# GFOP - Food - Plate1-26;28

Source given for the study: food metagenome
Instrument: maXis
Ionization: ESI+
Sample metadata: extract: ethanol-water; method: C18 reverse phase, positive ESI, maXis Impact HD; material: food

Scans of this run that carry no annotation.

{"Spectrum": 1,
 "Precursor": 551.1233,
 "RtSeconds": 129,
 "msms": [[163.0376, 1.000], [429.0707, 0.195], [411.0598, 0.143], [164.0417, 0.115], [273.0263, 0.084], [135.0430, 0.076], [393.0500, 0.074], [145.0265, 0.058], [405.0688, 0.051], [231.0161, 0.041]]}

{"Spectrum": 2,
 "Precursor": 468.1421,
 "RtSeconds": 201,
 "msms": [[131.0477, 1.000], [163.0750, 0.223], [103.0535, 0.150], [177.0306, 0.125], [132.0491, 0.118], [231.0438, 0.086], [213.0305, 0.067], [130.0451, 0.060], [219.0403, 0.057], [221.0585, 0.054]]}

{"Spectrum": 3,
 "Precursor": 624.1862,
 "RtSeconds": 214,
 "msms": [[622.0287, 1.000], [540.0052, 0.104], [477.9890, 0.037], [558.0164, 0.034], [475.9921, 0.020], [393.9705, 0.020]]}

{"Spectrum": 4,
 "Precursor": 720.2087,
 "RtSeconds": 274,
 "msms": [[323.1277, 1.000], [121.0280, 0.469], [291.1006, 0.405], [461.1589, 0.322], [324.1299, 0.272], [292.1040, 0.083], [263.1022, 0.052], [622.0332, 0.050]]}

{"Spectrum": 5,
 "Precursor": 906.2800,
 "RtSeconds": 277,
 "msms": [[323.1268, 1.000], [461.1595, 0.464], [291.1012, 0.283], [121.0271, 0.270], [324.1286, 0.183], [462.1653, 0.162], [308.0898, 0.142], [292.1038, 0.068], [463.1667, 0.044], [179.0486, 0.038]]}

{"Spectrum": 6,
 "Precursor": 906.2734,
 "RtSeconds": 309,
 "msms": [[121.0274, 1.000], [193.0307, 0.955], [339.0995, 0.939], [308.0898, 0.513], [468.1432, 0.507], [429.1310, 0.492], [291.0999, 0.381], [179.0477, 0.368], [163.0741, 0.366], [323.1272, 0.340]]}

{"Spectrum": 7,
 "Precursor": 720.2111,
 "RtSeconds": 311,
 "msms": [[121.0275, 1.000], [429.1316, 0.715], [193.0289, 0.332], [430.1371, 0.311], [291.1007, 0.282], [161.0575, 0.218], [282.0813, 0.157], [461.1575, 0.138], [137.0607, 0.130], [337.1067, 0.105]]}

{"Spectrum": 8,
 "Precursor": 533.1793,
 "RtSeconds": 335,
 "msms": [[533.1780, 1.000], [167.0694, 0.137], [216.0726, 0.121], [185.0556, 0.104], [503.1726, 0.075], [341.1384, 0.065], [186.0659, 0.060], [344.1013, 0.054], [346.1083, 0.052]]}

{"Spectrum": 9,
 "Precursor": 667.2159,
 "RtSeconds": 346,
 "msms": [[667.2148, 1.000], [391.1524, 0.228], [137.0592, 0.126], [291.0988, 0.108], [323.1237, 0.107], [392.1525, 0.074], [292.1059, 0.063], [332.0965, 0.059], [121.0288, 0.050], [325.1411, 0.048]]}

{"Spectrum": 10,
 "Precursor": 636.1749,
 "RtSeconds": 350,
 "msms": [[131.0479, 1.000], [163.0743, 0.417], [161.0585, 0.353], [121.0275, 0.343], [291.1006, 0.146], [179.0690, 0.131], [429.1326, 0.091], [133.0638, 0.084], [103.0546, 0.074], [185.0564, 0.071]]}

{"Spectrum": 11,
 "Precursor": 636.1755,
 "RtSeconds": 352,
 "msms": [[131.0479, 1.000], [161.0591, 0.357], [121.0274, 0.353], [163.0746, 0.338], [291.1001, 0.173], [179.0679, 0.119], [147.0422, 0.113], [185.0554, 0.101], [103.0534, 0.100], [429.1332, 0.082]]}

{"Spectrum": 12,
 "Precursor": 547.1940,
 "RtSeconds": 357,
 "msms": [[137.0585, 1.000], [131.0480, 0.766], [147.0423, 0.442], [161.0576, 0.433], [163.0722, 0.402], [179.0690, 0.400], [132.0520, 0.123], [103.0537, 0.096], [247.0930, 0.077], [138.0637, 0.074]]}

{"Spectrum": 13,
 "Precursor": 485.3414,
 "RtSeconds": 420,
 "msms": [[485.3396, 1.000], [229.0988, 0.831], [241.0991, 0.781], [217.0993, 0.778], [215.0848, 0.751], [259.1095, 0.711], [203.0838, 0.698], [231.1153, 0.667], [205.0997, 0.625], [255.1157, 0.603]]}

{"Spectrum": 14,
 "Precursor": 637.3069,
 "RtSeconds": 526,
 "msms": [[581.2433, 1.000], [637.3058, 0.378], [525.1808, 0.339], [393.0869, 0.324], [582.2447, 0.279], [337.0235, 0.277], [526.1835, 0.090], [147.1166, 0.087], [469.1153, 0.064], [583.2472, 0.061]]}

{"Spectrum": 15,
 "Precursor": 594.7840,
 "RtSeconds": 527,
 "msms": [[593.2765, 1.000], [533.2538, 0.129], [552.4981, 0.060], [534.2527, 0.039], [493.0235, 0.038], [316.9946, 0.033]]}

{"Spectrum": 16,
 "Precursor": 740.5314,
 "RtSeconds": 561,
 "msms": [[740.5283, 1.000], [306.2798, 0.037]]}

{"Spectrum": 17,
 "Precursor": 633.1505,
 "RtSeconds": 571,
 "msms": [[633.1497, 1.000], [357.0661, 0.141], [223.0623, 0.132], [355.0711, 0.088], [299.0620, 0.084], [301.0592, 0.082], [356.0693, 0.064], [225.0571, 0.063], [287.0027, 0.048], [361.0229, 0.046]]}

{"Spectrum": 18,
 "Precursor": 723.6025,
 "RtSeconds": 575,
 "msms": [[723.6022, 1.000]]}

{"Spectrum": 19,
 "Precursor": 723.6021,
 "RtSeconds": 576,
 "msms": [[723.6008, 1.000], [599.4966, 0.010]]}

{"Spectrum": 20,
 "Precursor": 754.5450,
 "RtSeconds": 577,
 "msms": [[754.5457, 1.000], [184.0719, 0.005]]}

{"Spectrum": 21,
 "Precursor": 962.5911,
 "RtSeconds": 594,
 "msms": [[962.5913, 1.000], [683.3618, 0.060], [681.3470, 0.057], [684.3629, 0.020], [682.3476, 0.018], [799.5358, 0.014]]}

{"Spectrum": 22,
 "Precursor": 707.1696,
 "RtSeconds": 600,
 "msms": [[707.1694, 1.000], [355.0684, 0.087], [299.0612, 0.070], [357.0687, 0.070], [356.0660, 0.051], [223.0634, 0.050], [359.0317, 0.048], [203.0517, 0.047], [225.0540, 0.043], [224.0652, 0.041]]}

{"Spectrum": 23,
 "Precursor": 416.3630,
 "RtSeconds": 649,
 "msms": [[151.0745, 1.000], [150.0672, 0.461], [191.1052, 0.333], [416.3664, 0.272], [177.0892, 0.175], [152.0792, 0.097], [135.0804, 0.072], [192.1106, 0.047], [163.1086, 0.047], [163.0729, 0.043]]}

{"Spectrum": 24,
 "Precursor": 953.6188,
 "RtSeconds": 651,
 "msms": [[953.6180, 1.000], [683.3657, 0.036], [620.5249, 0.022], [328.2905, 0.018], [590.5270, 0.016]]}

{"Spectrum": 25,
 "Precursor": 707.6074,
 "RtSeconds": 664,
 "msms": [[707.6068, 1.000], [705.5936, 0.018]]}

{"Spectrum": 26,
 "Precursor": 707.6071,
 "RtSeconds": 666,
 "msms": [[707.6063, 1.000], [705.5891, 0.141]]}

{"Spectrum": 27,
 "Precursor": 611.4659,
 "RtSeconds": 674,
 "msms": [[611.4650, 1.000], [283.2652, 0.064], [333.2398, 0.063], [609.3436, 0.046], [282.2818, 0.035], [123.0429, 0.034]]}

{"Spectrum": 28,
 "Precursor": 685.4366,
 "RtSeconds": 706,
 "msms": [[685.4367, 1.000]]}

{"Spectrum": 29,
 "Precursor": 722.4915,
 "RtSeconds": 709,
 "msms": [[685.4371, 1.000], [686.4440, 0.230], [551.3274, 0.110], [607.3915, 0.084], [663.4564, 0.074], [495.2666, 0.074], [552.3296, 0.051], [664.4590, 0.040], [608.3979, 0.035], [148.9951, 0.030]]}

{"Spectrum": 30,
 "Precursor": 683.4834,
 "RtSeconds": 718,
 "msms": [[615.4957, 1.000], [616.5004, 0.409], [617.5049, 0.083], [551.3299, 0.030], [615.5808, 0.028], [90.9760, 0.026], [607.3998, 0.021]]}

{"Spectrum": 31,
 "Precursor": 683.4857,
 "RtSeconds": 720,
 "msms": [[615.4963, 1.000], [616.5007, 0.372], [559.5185, 0.236], [617.4974, 0.088], [560.5168, 0.076]]}

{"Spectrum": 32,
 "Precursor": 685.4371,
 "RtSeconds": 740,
 "msms": [[685.4386, 1.000], [682.5667, 0.059]]}

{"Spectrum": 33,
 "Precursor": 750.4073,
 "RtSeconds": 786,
 "msms": [[709.3826, 1.000], [710.3864, 0.507], [711.3807, 0.504], [712.3846, 0.163], [713.3890, 0.032], [148.9951, 0.022]]}
